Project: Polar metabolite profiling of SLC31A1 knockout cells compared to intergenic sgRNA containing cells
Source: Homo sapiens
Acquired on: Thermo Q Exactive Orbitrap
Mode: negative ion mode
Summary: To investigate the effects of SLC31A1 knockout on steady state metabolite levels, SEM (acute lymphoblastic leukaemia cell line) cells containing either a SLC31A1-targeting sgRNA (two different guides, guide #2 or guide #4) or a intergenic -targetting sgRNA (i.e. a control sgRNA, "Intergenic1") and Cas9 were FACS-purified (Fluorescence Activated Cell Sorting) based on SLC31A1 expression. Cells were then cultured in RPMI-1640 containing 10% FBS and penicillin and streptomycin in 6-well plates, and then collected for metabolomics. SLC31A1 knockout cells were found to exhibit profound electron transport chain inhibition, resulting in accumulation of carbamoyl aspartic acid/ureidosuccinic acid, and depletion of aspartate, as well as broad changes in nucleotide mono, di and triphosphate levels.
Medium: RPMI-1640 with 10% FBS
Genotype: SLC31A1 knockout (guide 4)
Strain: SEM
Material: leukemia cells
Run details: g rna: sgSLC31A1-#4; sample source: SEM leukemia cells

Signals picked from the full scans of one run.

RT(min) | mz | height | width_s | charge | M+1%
11.40 | 483.043 | 7.5e5 | 12 | - | -
11.40 | 423.078 | 7.4e5 | 24 | 1 | 19
11.40 | 199.991 | 6.9e5 | 23 | - | -
11.40 | 395.028 | 6.5e5 | 9 | - | -
11.40 | 332.062 | 6.3e5 | 22 | - | -
11.40 | 197.996 | 5.3e5 | 28 | - | -
11.40 | 437.037 | 4.9e5 | 18 | - | -
11.40 | 287.041 | 4.5e5 | 18 | - | -
11.40 | 277.020 | 4.3e5 | 12 | - | -
11.40 | 255.015 | 3.6e5 | 14 | - | -
11.40 | 218.031 | 3.6e5 | 10 | - | -
11.40 | 156.030 | 1.9e5 | 25 | - | -
11.42 | 267.036 | 1.6e6 | 12 | - | -
11.42 | 118.998 | 1.2e6 | 7 | - | -
11.42 | 242.031 | 8.8e5 | 13 | - | -
11.42 | 270.025 | 6.3e5 | 13 | - | -
11.42 | 228.997 | 5.0e5 | 29 | - | -
11.42 | 381.048 | 4.9e5 | 18 | - | -
11.42 | 467.048 | 4.4e5 | 15 | - | -
11.42 | 551.069 | 3.9e5 | 14 | - | -
11.42 | 260.041 | 2.7e5 | 10 | - | -
11.42 | 525.054 | 2.5e5 | 16 | - | -
11.42 | 203.067 | 2.4e5 | 16 | - | -
11.42 | 115.076 | 2.1e5 | 59 | - | -
11.42 | 435.077 | 1.7e5 | 30 | - | -
11.42 | 387.057 | 1.7e5 | 34 | - | -
11.42 | 493.064 | 1.7e5 | 13 | - | -
11.44 | 363.057 | 1.5e6 | 12 | 1 | 17
11.44 | 197.977 | 5.1e5 | 14 | - | -
11.44 | 351.056 | 3.7e5 | 18 | - | -
11.44 | 521.059 | 2.5e5 | 24 | - | -
11.44 | 153.990 | 2.4e5 | 12 | - | -
11.44 | 154.996 | 2.3e5 | 10 | - | -
11.44 | 349.041 | 2.1e5 | 20 | - | -
11.46 | 465.033 | 1.3e6 | 9 | 1 | 13
11.46 | 303.083 | 4.5e5 | 13 | - | -
11.46 | 557.082 | 4.2e5 | 12 | - | -
11.46 | 395.083 | 4.0e5 | 21 | - | -
11.46 | 177.040 | 3.2e5 | 17 | - | -
11.46 | 464.036 | 2.9e5 | 9 | - | -
11.46 | 361.059 | 2.5e5 | 10 | - | -
11.46 | 381.068 | 2.0e5 | 32 | - | -
11.48 | 305.051 | 2.2e6 | 31 | - | -
11.48 | 329.052 | 7.7e5 | 10 | - | -
11.48 | 432.091 | 3.1e5 | 13 | - | -
11.48 | 241.012 | 3.1e5 | 9 | - | -
11.48 | 285.073 | 2.8e5 | 10 | - | -
11.48 | 201.040 | 2.7e5 | 24 | - | -
11.48 | 159.030 | 2.4e5 | 32 | - | -
11.50 | 261.948 | 1.4e6 | 24 | - | -
11.50 | 125.024 | 4.5e5 | 14 | - | -
11.50 | 421.042 | 2.9e5 | 17 | - | -
11.50 | 385.099 | 2.2e5 | 23 | - | -
11.52 | 120.002 | 2.1e6 | 3 | - | -
11.52 | 465.069 | 3.4e5 | 10 | - | -
11.52 | 417.068 | 2.7e5 | 17 | - | -
11.52 | 258.025 | 2.4e5 | 12 | - | -
11.52 | 189.021 | 1.8e5 | 17 | - | -
11.54 | 304.996 | 1.6e6 | 9 | - | -
11.54 | 366.068 | 4.9e5 | 25 | - | -
11.54 | 303.999 | 3.7e5 | 10 | - | -
11.56 | 368.977 | 2.2e6 | 15 | 1 | 14
11.56 | 446.954 | 1.0e6 | 14 | 1 | 21
11.56 | 377.017 | 3.9e5 | 8 | - | -
11.56 | 360.057 | 3.0e5 | 17 | - | -
11.56 | 333.026 | 1.9e5 | 14 | - | -
11.57 | 262.025 | 8.2e5 | 16 | 1 | 15
11.57 | 219.032 | 4.8e5 | 16 | - | -
11.57 | 100.008 | 2.5e5 | 7 | - | -
11.57 | 119.011 | 2.3e5 | 9 | - | -
11.57 | 319.012 | 2.1e5 | 10 | - | -
11.57 | 118.984 | 1.8e5 | 13 | - | -
11.59 | 159.011 | 2.2e6 | 6 | - | -
11.59 | 290.020 | 1.1e6 | 14 | - | -
11.59 | 334.022 | 8.2e5 | 9 | 1 | 21
11.59 | 206.031 | 8.0e5 | 13 | - | -
11.59 | 270.958 | 7.3e5 | 10 | - | -
11.59 | 470.972 | 6.5e5 | 8 | - | -
11.59 | 292.020 | 5.0e5 | 13 | - | -
11.59 | 357.047 | 3.8e5 | 15 | - | -
11.59 | 310.988 | 3.8e5 | 33 | - | -
11.59 | 260.986 | 2.0e5 | 10 | - | -
11.59 | 558.989 | 1.9e5 | 8 | - | -
11.59 | 212.953 | 1.9e5 | 12 | - | -
11.61 | 262.950 | 1.9e6 | 8 | 1 | 8
11.61 | 350.966 | 1.4e6 | 8 | 1 | 17
11.61 | 101.005 | 1.0e6 | 9 | - | -
11.61 | 134.975 | 7.3e5 | 12 | - | -
11.61 | 202.004 | 6.8e5 | 8 | - | -
11.61 | 314.948 | 6.2e5 | 12 | - | -
11.61 | 158.014 | 5.7e5 | 9 | - | -
11.61 | 252.947 | 3.2e5 | 12 | - | -
11.61 | 140.981 | 2.9e5 | 9 | - | -
11.61 | 404.938 | 2.6e5 | 6 | - | -
11.61 | 174.970 | 2.0e5 | 6 | - | -
11.61 | 178.983 | 1.9e5 | 12 | - | -
11.61 | 744.086 | 1.8e5 | 12 | - | -
11.63 | 236.971 | 8.0e5 | 10 | - | -
11.63 | 239.004 | 3.4e5 | 18 | - | -
11.63 | 100.008 | 2.7e5 | 6 | - | -
